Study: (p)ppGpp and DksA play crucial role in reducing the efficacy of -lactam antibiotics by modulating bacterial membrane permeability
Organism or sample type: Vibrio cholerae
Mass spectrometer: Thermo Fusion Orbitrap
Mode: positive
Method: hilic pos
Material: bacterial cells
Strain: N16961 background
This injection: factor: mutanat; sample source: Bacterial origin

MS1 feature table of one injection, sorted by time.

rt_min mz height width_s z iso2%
7.27 268.9569 3.4e4 14 - -
7.27 607.9593 3.3e4 14 - -
7.27 185.1148 2.6e4 17 - -
7.30 637.9712 5.9e4 12 - -
7.30 567.9489 4.9e4 12 - -
7.30 608.9498 4.5e4 14 - -
7.30 573.4641 4.3e4 12 - -
7.30 655.4670 4.0e4 10 - -
7.30 492.9427 3.7e4 16 - -
7.30 696.4686 3.6e4 12 - -
7.30 614.4661 3.5e4 10 - -
7.30 469.4481 3.5e4 7 - -
7.30 868.9606 3.4e4 16 - -
7.30 522.4304 2.8e4 14 - -
7.30 162.9510 2.7e4 19 - -
7.30 667.4481 2.1e4 9 - -
7.33 960.9655 6.4e4 12 2 -
7.33 748.9491 6.4e4 12 - -
7.33 719.9746 6.3e4 9 - -
7.33 269.0501 6.2e4 12 - -
7.33 410.9570 5.6e4 16 - -
7.33 871.9542 5.4e4 12 - -
7.33 186.9636 4.9e4 17 - -
7.33 186.3178 4.8e4 12 - -
7.33 404.9731 4.6e4 16 - -
7.33 187.6768 4.3e4 12 - -
7.33 737.4706 4.3e4 12 - -
7.33 598.9907 4.1e4 16 - -
7.33 270.9776 4.0e4 19 - -
7.33 799.9832 3.9e4 7 - -
7.33 532.4630 3.7e4 12 - -
7.33 813.9584 3.5e4 10 - -
7.33 901.4766 3.5e4 10 - -
7.33 322.9703 3.3e4 14 - -
7.33 555.0000 3.2e4 14 - -
7.33 831.4540 3.1e4 7 - -
7.33 527.9781 3.0e4 10 - -
7.33 650.9821 2.8e4 9 - -
7.36 929.9962 6.4e4 10 - -
7.36 807.4930 5.8e4 10 - -
